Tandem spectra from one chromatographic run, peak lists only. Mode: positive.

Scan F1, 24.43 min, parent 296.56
strong (>30%): 279.13
medium (5-30%): 278.11 261.23 237.16 296.23 152.17 279.85 94.83 109.28 195.53 162.92
weak (<5%): 150.34 105.19 225.09 276.22 294.91 139.19 172.77 243.03 233.25 140.85 203.17 209.91 166.89 240.27 148.67 156.31

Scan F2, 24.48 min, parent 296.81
strong (>30%): 279.07
medium (5-30%): 278.17 280.12 261.14 243.23 234.85 176.82
weak (<5%): 228.70 169.85 194.39 126.20 211.56 261.96 173.18 233.10 291.34 132.97 183.82 145.36 130.86 121.03 178.28 98.76 170.68 260.08 268.26 153.03 135.80

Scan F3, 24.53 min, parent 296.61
strong (>30%): 279.06
medium (5-30%): 260.99 296.27 278.08 185.70 233.30 121.12 158.97
weak (<5%): 134.95 194.83 165.73 234.10 131.31 261.93 168.12 196.00 197.99 194.07 178.83 97.06 152.75 166.95 219.28 151.15 250.39 184.10 283.83 168.99

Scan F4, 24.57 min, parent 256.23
strong (>30%): 256.18
medium (5-30%): 102.17 88.12 186.24 148.66 167.11 237.30 85.11
weak (<5%): 240.71 116.23 92.79 254.40 124.60 237.91 73.76 96.88 172.33 120.77 169.94 195.13 107.03 212.81

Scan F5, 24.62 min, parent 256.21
strong (>30%): 256.21
medium (5-30%): 102.10 88.05 186.24 117.15 177.90
weak (<5%): 100.18 96.87 171.70 211.99 101.17 212.59 163.24 130.18 135.01 115.93 156.54 113.98 219.36 172.91 191.04 197.02 198.36 200.23 143.99 158.12 226.15

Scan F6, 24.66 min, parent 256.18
strong (>30%): 256.26
medium (5-30%): 102.08 88.10 129.83 82.88
weak (<5%): 105.65 237.45 96.93 116.13 108.89 157.82 211.33 162.86 100.08 155.98 185.91 90.96 144.16 142.80 240.64 103.23 165.66 198.86 181.50 212.07 139.25 236.81 113.96 93.39 135.17 238.07 106.96 241.75

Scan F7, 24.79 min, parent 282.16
strong (>30%): 265.10 247.12
medium (5-30%): 264.27 170.01 134.96 163.06 197.93
weak (<5%): 166.90 124.84 176.95 212.13 142.09 149.03 226.07 83.37 108.91 191.00 122.86 180.97 150.78 121.08 165.08 96.99 152.86 184.09 139.10 127.88 210.73 107.19 140.79 111.00 94.97 141.45 194.99 156.17 217.61

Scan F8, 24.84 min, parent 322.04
strong (>30%): 300.80 176.85 304.15 302.90 185.21 290.96 219.36 210.20
medium (5-30%): 322.19 304.98 250.79 196.03 207.18 150.69

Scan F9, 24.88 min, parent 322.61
strong (>30%): 305.14 322.47 196.16
medium (5-30%): 234.90 277.06 298.57 192.99 263.46 291.28 136.64 261.95 198.99 185.09
weak (<5%): 306.14

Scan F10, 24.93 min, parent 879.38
strong (>30%): 879.64
medium (5-30%): 877.64 815.85 758.91 533.26 861.08 570.02 535.26 744.41 769.27 676.97 810.76
weak (<5%): 860.43 597.41 704.49 730.30 822.63 834.41 525.60 821.36 835.63 675.64 576.95 264.95 750.36 601.28

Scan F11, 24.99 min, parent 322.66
strong (>30%): 304.00 305.06 222.93 236.67 160.07 262.03 220.97
medium (5-30%): 195.85 306.24 264.38 280.06

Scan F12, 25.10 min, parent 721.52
strong (>30%): 721.43 397.11
medium (5-30%): 662.64
weak (<5%): 426.51

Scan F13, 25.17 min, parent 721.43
strong (>30%): 721.50 397.10
medium (5-30%): 472.76
weak (<5%): 605.53 347.02 336.22

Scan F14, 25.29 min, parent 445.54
strong (>30%): 445.24 302.08
medium (5-30%): 392.06 385.07 428.62
weak (<5%): 221.15 402.39 430.08 389.69

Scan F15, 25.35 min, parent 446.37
strong (>30%): 301.75 446.27
medium (5-30%): 217.03 206.16 428.46 411.98
weak (<5%): 185.10

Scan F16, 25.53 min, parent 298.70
strong (>30%): 298.31 280.00
medium (5-30%): 245.12 281.05 257.02 177.04 123.20 95.31 253.58 155.06 199.85 189.13 282.09 294.84 264.02
weak (<5%): 270.09 218.62 263.04 198.11 152.89 198.88 109.84 227.31 268.94 238.75 168.17

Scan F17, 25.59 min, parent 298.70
strong (>30%): 298.34
medium (5-30%): 280.76 263.09 152.64 194.46
weak (<5%): 206.68 266.97 264.22 224.90 242.19 245.34 229.44 282.01 119.02 122.87 164.87 239.75

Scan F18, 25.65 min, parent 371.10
strong (>30%): 354.94
medium (5-30%): 371.49
weak (<5%): 284.89 310.23 351.93 328.28 143.03 221.09
